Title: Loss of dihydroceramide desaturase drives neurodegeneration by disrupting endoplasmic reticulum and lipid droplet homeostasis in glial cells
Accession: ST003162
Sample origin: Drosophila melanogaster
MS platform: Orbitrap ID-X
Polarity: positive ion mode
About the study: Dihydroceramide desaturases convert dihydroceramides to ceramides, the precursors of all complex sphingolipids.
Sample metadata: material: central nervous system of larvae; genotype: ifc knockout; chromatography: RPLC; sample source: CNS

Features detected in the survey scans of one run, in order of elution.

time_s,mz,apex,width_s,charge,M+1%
1131,876.303,4.1e4,6,-,-
1131,461.273,4.0e4,6,-,-
1131,693.564,4.4e4,4,1,45
1131,877.304,4.2e4,4,1,78
1132,531.351,3.9e4,12,-,-
1133,875.282,6.6e4,6,1,72
1140,242.917,5.9e4,62,-,-
1142,1178.334,7.8e4,5,1,48
1143,1188.352,2.1e5,5,-,-
1143,1191.349,8.0e4,5,-,-
1144,780.588,2.5e5,6,1,49
1144,1187.351,1.9e5,5,-,-
1144,1189.351,1.9e5,5,1,69
1144,693.564,5.5e4,6,1,44
1144,1192.349,4.9e4,5,1,38
1145,802.570,1.1e5,6,1,59
1145,716.640,7.0e4,5,1,51
1145,796.582,2.1e5,6,1,50
1145,818.564,8.9e4,5,1,49
1145,688.608,7.9e4,4,1,44
1145,887.547,4.2e4,6,1,51
1145,903.542,3.8e4,7,-,-
1153,617.512,6.7e4,6,1,62
1153,379.014,4.1e4,2,-,-
1154,612.556,6.5e4,6,-,-
1154,1013.305,1.2e5,5,1,88
1154,1039.314,1.2e5,6,1,81
1154,1012.304,1.1e5,6,-,-
1154,1053.330,5.3e4,5,1,85
1159,513.843,3.9e4,4,-,-
1160,596.598,2.6e5,7,1,41
1160,643.527,6.7e4,5,1,57
1160,638.572,1.1e5,5,1,47
1160,684.231,9.6e4,3,-,-
1161,685.168,8.4e4,6,-,-
1161,686.166,7.5e4,6,-,-
1162,685.231,1.6e5,5,1,33
1162,669.179,5.6e4,6,1,67
1162,711.214,1.1e5,5,1,68
1162,685.238,9.0e4,5,1,60
1162,740.265,2.7e5,4,1,53
1162,754.281,8.3e4,4,1,75
1163,288.922,6.2e4,227,-,-
1163,686.173,5.4e4,5,-,-
1165,548.504,5.1e4,5,-,-
1165,640.624,5.1e4,10,-,-
1167,513.843,5.1e4,3,-,-
1170,624.236,1.1e5,5,1,44
1176,963.316,3.8e4,5,1,87
1177,922.290,1.5e5,5,1,76
1177,949.301,1.4e5,5,1,78
1178,758.606,5.7e4,6,-,-
1180,1261.370,1.4e5,6,1,116
1185,783.607,1.2e5,6,1,28
1186,805.588,6.3e4,6,1,21
1187,782.603,2.5e5,6,-,-
1187,637.635,4.8e4,6,-,-
1187,889.563,4.3e4,6,1,52
1187,804.585,1.1e5,6,-,-
1188,615.580,8.8e4,8,1,46
1188,651.651,6.9e4,7,-,-
1189,596.598,1.3e5,6,1,45
1189,513.843,4.1e4,4,-,-
1194,1113.333,9.5e4,5,1,88
1194,1127.348,3.9e4,4,-,-
1194,217.105,4.6e4,105,-,-
1195,1086.322,8.7e4,5,1,90
1195,1128.350,4.6e4,4,1,88
1198,716.640,8.7e4,6,1,44
1198,721.595,6.4e4,6,1,48
1198,744.671,6.1e4,6,1,59
1203,619.527,1.2e5,5,1,47
1203,614.572,7.6e4,4,-,-
1204,628.374,5.6e4,8,1,33
1205,535.505,3.8e4,8,-,-
1209,570.443,5.0e4,5,1,36
1210,1338.388,1.1e5,5,1,70
1211,1295.363,3.2e5,5,1,100
1211,1321.373,2.7e5,6,1,127
1211,1294.363,2.3e5,5,-,-
1211,1335.389,1.2e5,5,1,117
1211,1337.389,1.4e5,6,-,-
1211,1340.387,4.0e4,4,-,-
1215,996.309,1.3e5,5,1,82
1215,1038.335,3.9e4,4,1,81
1216,1023.320,1.0e5,5,1,88
1216,814.284,9.4e4,5,1,74
1217,786.253,2.7e5,5,1,63
1218,799.248,1.1e5,5,1,54
1218,828.300,4.6e4,5,-,-
1218,829.301,4.2e4,5,1,57
1220,698.255,1.7e5,6,1,66
1227,940.854,3.9e4,5,1,70
1227,968.885,4.2e4,6,1,73
1227,1160.341,4.1e4,5,1,114
1228,1187.352,5.2e4,4,1,113
1233,425.215,4.2e4,121,-,-
1234,305.912,4.4e4,132,-,-
1237,1395.392,2.4e5,5,1,134
1237,1368.381,2.1e5,5,1,127
